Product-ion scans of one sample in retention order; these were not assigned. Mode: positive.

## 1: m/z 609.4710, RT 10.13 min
{"data": [[327.224, 100], [241.103, 32], [328.222, 16], [607.476, 10], [325.212, 10], [209.075, 5], [264.270, 5], [242.109, 4], [606.487, 4], [607.533, 4], [329.236, 4], [237.110, 4], [607.404, 3]]}

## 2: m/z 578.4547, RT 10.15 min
{"data": [[210.106, 100], [578.450, 27], [211.094, 21], [575.490, 7], [576.492, 6], [576.446, 5], [215.167, 3], [264.267, 3]]}

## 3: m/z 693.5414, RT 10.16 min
{"data": [[437.301, 100], [693.542, 28], [438.306, 27], [691.564, 25], [690.541, 14], [690.595, 11], [323.185, 7], [691.447, 6], [691.141, 5], [327.127, 5], [383.326, 5], [327.157, 5], [325.133, 5], [324.141, 4], [324.178, 4], [323.148, 4], [161.135, 4], [325.160, 4], [327.220, 3], [660.518, 3], [310.177, 3], [169.049, 3], [369.365, 3], [209.077, 3], [283.104, 3], [421.287, 3]]}

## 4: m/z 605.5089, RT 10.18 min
{"data": [[605.507, 100], [237.108, 35], [603.531, 24], [603.499, 23], [327.230, 18], [602.556, 14], [235.089, 14], [602.520, 14], [325.212, 11], [233.076, 9], [241.107, 8], [602.475, 7], [323.188, 7], [326.207, 7], [588.557, 6], [234.074, 6], [569.550, 5], [239.130, 5], [238.118, 5], [264.273, 4], [602.429, 4], [327.194, 4], [370.345, 4], [239.084, 4], [209.110, 4], [268.261, 4], [301.212, 4], [569.522, 4]]}

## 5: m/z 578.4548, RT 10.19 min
{"data": [[210.108, 100], [578.449, 25], [264.262, 18], [575.505, 18], [211.090, 14], [576.498, 11], [575.454, 7], [209.076, 7], [250.247, 6], [210.051, 5], [119.080, 5], [147.115, 5], [576.397, 4], [268.291, 4], [147.087, 4], [546.484, 4], [162.137, 3], [212.121, 3], [205.089, 3], [208.079, 3], [282.298, 3], [165.153, 3], [330.267, 3]]}

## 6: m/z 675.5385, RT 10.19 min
{"data": [[673.541, 100], [327.226, 47], [291.188, 41], [184.072, 34], [672.611, 24], [391.278, 23], [672.556, 20], [209.111, 19], [609.488, 19], [308.151, 18], [609.448, 18], [573.491, 15], [328.211, 14], [673.377, 13], [264.266, 13], [307.145, 12], [195.097, 12], [292.199, 11], [311.146, 11], [369.331, 10], [139.031, 9], [278.225, 9], [263.159, 8], [109.095, 8], [237.145, 8], [305.162, 8], [161.133, 8], [306.182, 8]]}

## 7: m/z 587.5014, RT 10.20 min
{"data": [[587.495, 100], [308.291, 31], [585.499, 15], [364.321, 8], [584.609, 7], [526.469, 7], [584.460, 6], [585.334, 5], [365.315, 5], [585.603, 5], [219.060, 4], [161.126, 4], [222.105, 4], [220.062, 4], [571.571, 4], [328.227, 4]]}

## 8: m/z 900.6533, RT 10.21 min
{"data": [[832.664, 100], [833.666, 42], [834.665, 12], [833.574, 12], [835.670, 10], [897.659, 7], [855.648, 6], [898.728, 6], [897.721, 5], [832.479, 5], [900.666, 4], [832.368, 4], [898.623, 3], [205.078, 3], [153.042, 3], [158.970, 3]]}

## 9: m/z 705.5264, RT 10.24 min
{"data": [[705.529, 100], [703.560, 51], [183.061, 34], [702.559, 26], [437.299, 25], [319.222, 21], [477.314, 18], [449.272, 14], [184.060, 12], [369.354, 12], [523.474, 11], [438.290, 10], [279.191, 10], [161.128, 9], [197.075, 9], [317.207, 9], [323.211, 9], [111.037, 9], [337.159, 8], [143.067, 8], [412.360, 8], [277.216, 8], [123.111, 7], [223.123, 7], [703.452, 7], [159.104, 7], [545.448, 7], [523.433, 6]]}

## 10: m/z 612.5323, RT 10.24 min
{"data": [[612.532, 100], [247.091, 64], [325.215, 49], [326.215, 33], [249.110, 33], [241.095, 26], [384.285, 24], [205.082, 22], [610.482, 22], [327.221, 21], [609.463, 21], [140.064, 17], [362.298, 14], [149.123, 14], [328.229, 11], [610.628, 11], [369.355, 10], [177.050, 10], [242.106, 9], [308.288, 8], [161.128, 8], [325.120, 8], [385.259, 8], [147.111, 8], [363.306, 7], [332.284, 7], [113.123, 7], [609.420, 6]]}

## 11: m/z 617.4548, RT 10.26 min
{"data": [[249.108, 100], [617.453, 26], [250.111, 15], [247.087, 6], [615.522, 4]]}

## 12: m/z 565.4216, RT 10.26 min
{"data": [[197.078, 100], [565.422, 36], [563.504, 23], [198.081, 14], [282.277, 9], [264.267, 8], [562.506, 7], [135.113, 6], [149.133, 5], [282.216, 4], [308.259, 4], [264.232, 4], [489.476, 4], [247.240, 4], [269.306, 4], [151.111, 4], [240.268, 4], [296.191, 3], [121.062, 3], [265.265, 3], [284.282, 3], [283.276, 3], [546.532, 3], [437.400, 3], [250.246, 3], [491.553, 3], [201.164, 3]]}

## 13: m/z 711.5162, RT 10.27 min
{"data": [[643.529, 100], [644.535, 48], [708.556, 32], [709.547, 28], [341.162, 27], [438.299, 22], [708.599, 19], [437.296, 17], [709.471, 16], [645.546, 15], [708.480, 11], [528.457, 10], [458.372, 10], [121.090, 9], [643.346, 9], [707.607, 7], [652.426, 7], [645.500, 7], [327.220, 7], [551.320, 7], [342.153, 7], [325.226, 6], [161.130, 6], [707.542, 6], [369.338, 6], [107.080, 6], [345.213, 5], [707.457, 5]]}

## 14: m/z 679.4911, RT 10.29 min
{"data": [[311.143, 100], [679.487, 61], [312.149, 15], [677.534, 4]]}

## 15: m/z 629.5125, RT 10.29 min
{"data": [[629.515, 100], [345.235, 82], [346.243, 24], [565.456, 21], [627.499, 19], [627.542, 17], [250.244, 16], [347.249, 15], [261.109, 13], [268.261, 10], [559.513, 8], [260.098, 7], [345.163, 7], [145.097, 6], [430.389, 6], [595.559, 6], [263.128, 6], [361.272, 5], [263.253, 5], [349.240, 5], [560.443, 5], [627.637, 5], [484.316, 5], [149.072, 5], [200.158, 5], [562.414, 5], [626.583, 5], [505.403, 5]]}

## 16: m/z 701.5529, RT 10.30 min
{"data": [[701.549, 100], [317.207, 34], [699.565, 25], [699.524, 15], [565.456, 15], [184.071, 12], [699.460, 10], [419.295, 10], [698.606, 10], [320.230, 9], [319.215, 9], [405.304, 8], [698.544, 7], [183.052, 7], [337.161, 6], [515.472, 6], [279.120, 6], [369.354, 6], [566.439, 6], [336.186, 6], [477.333, 6], [633.476, 6], [319.146, 6], [370.363, 5], [415.248, 5], [146.973, 5], [257.224, 5], [567.438, 5]]}

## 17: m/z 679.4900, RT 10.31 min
{"data": [[311.144, 100], [679.489, 54], [312.150, 18], [307.153, 8], [677.558, 7], [313.152, 4], [676.507, 4], [308.147, 4], [677.451, 3], [676.566, 3]]}

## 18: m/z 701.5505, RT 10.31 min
{"data": [[701.550, 100], [317.209, 37], [699.561, 16], [319.224, 12], [184.066, 11], [565.440, 9], [419.301, 8], [633.537, 7], [318.199, 6], [407.322, 6], [301.193, 6], [333.145, 6], [566.450, 5], [337.215, 5], [601.472, 5], [698.619, 5], [421.265, 5], [477.306, 4], [635.562, 4], [237.106, 4], [363.244, 4], [698.523, 4], [335.120, 4], [600.526, 4], [698.677, 4], [567.466, 4], [424.332, 4], [353.211, 3]]}

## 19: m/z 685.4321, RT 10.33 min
{"data": [[685.433, 100], [617.510, 89], [618.521, 37], [618.479, 16], [683.487, 15], [682.550, 14], [683.532, 13], [247.089, 13], [682.512, 12], [683.586, 11], [359.007, 10], [682.608, 9], [359.050, 9], [312.111, 9], [285.003, 8], [312.148, 8], [315.174, 7], [360.014, 7], [617.279, 7], [682.475, 7], [615.526, 7], [616.448, 7], [249.107, 7], [313.165, 6], [618.389, 6], [615.451, 6], [95.081, 6], [355.255, 6]]}

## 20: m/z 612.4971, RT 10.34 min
{"data": [[612.495, 100], [362.303, 51], [325.211, 13], [363.305, 13], [331.256, 12], [334.272, 9], [329.251, 9], [247.082, 7], [241.101, 6], [327.231, 5], [364.312, 4], [610.469, 4], [609.499, 4], [332.252, 3], [264.262, 3], [140.064, 3], [332.289, 3], [249.100, 3], [326.221, 3], [335.262, 2], [290.247, 2], [330.257, 2], [385.291, 2], [350.304, 2], [610.627, 2], [330.224, 2], [240.130, 2], [248.096, 2]]}

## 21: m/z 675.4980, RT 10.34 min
{"data": [[307.149, 100], [675.492, 39], [311.145, 22], [308.149, 10], [673.514, 10], [184.070, 7], [673.552, 7], [672.557, 5], [309.142, 4], [291.193, 3]]}

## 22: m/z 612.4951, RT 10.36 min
{"data": [[612.492, 100], [362.303, 61], [363.303, 13], [329.235, 10], [334.271, 9], [247.091, 6], [140.059, 6], [331.257, 6], [325.212, 6], [335.275, 5], [610.488, 5], [264.266, 5], [245.082, 5], [343.223, 4], [330.242, 3], [241.105, 3], [318.282, 3], [241.086, 3], [327.217, 3], [609.476, 3], [121.095, 3], [364.314, 2], [136.108, 2], [384.287, 2], [306.239, 2], [209.077, 2]]}

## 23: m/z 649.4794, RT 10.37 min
{"data": [[281.133, 100], [649.479, 50], [282.135, 17], [264.261, 16], [279.117, 16], [647.566, 9], [647.532, 9], [647.480, 8], [283.138, 6], [647.446, 6], [646.562, 5], [646.517, 4], [265.264, 4], [278.131, 4], [280.122, 4], [282.279, 3], [279.088, 3]]}

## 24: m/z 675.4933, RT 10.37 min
{"data": [[307.144, 100], [675.498, 48], [308.156, 24], [673.525, 20], [184.070, 16], [311.145, 15], [309.150, 9], [325.212, 7], [293.205, 6], [672.495, 6], [672.528, 5], [611.486, 5], [304.155, 5], [672.576, 5], [147.107, 5], [329.252, 4], [291.206, 4], [307.081, 4], [305.135, 4], [291.185, 4], [209.116, 4], [673.436, 4], [605.517, 4], [245.227, 3], [308.117, 3], [673.326, 3]]}

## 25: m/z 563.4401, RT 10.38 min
{"data": [[195.095, 100], [563.448, 27], [196.095, 14], [561.502, 12], [561.473, 11], [197.077, 9], [561.426, 9], [560.547, 7], [561.334, 4], [175.146, 4], [309.220, 4], [192.085, 4], [560.502, 3], [281.274, 3], [264.263, 3]]}

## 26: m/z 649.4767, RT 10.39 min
{"data": [[281.133, 100], [649.479, 35], [282.138, 12], [264.267, 8], [647.550, 6], [647.499, 4], [283.139, 4]]}

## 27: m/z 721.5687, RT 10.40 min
{"data": [[353.225, 100], [721.571, 89], [719.548, 43], [437.299, 29], [354.231, 18], [438.304, 10], [335.217, 7], [183.058, 7], [351.191, 4], [718.551, 4], [319.222, 3], [463.306, 3]]}

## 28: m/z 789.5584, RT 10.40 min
{"data": [[721.575, 100], [353.224, 53], [722.573, 37], [721.453, 15], [787.636, 13], [723.584, 13], [354.230, 12], [719.552, 11], [722.491, 10], [720.560, 10], [723.524, 8], [787.534, 7], [786.586, 6], [437.304, 6], [419.208, 6], [423.217, 6], [724.596, 5], [786.631, 4], [321.235, 4], [421.162, 4], [351.211, 4], [785.575, 4], [421.203, 4], [786.707, 4], [419.163, 3], [323.165, 3], [164.008, 3], [713.560, 3]]}

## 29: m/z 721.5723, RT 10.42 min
{"data": [[353.228, 100], [721.571, 87], [719.546, 26], [354.230, 21], [437.304, 12], [351.214, 6], [319.224, 6], [718.534, 4], [183.062, 4], [438.309, 4], [603.437, 3]]}

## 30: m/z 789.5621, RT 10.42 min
{"data": [[721.573, 100], [722.585, 57], [353.228, 53], [354.232, 18], [723.585, 16], [789.563, 11], [787.593, 9], [719.562, 9], [319.225, 8], [423.230, 7], [421.204, 7], [720.564, 6], [741.556, 6], [419.206, 5], [421.247, 5], [786.659, 5], [419.238, 4], [195.056, 4], [786.588, 4], [221.109, 4], [437.302, 4], [719.463, 4], [645.498, 4], [743.546, 4], [744.577, 3], [721.374, 3], [723.506, 3], [321.241, 3]]}

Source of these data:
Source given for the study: animalia
MS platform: maXis
Preparation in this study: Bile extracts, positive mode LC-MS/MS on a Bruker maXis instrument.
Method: positive mode LC-MS/MS, maXis
Material: bile
Project: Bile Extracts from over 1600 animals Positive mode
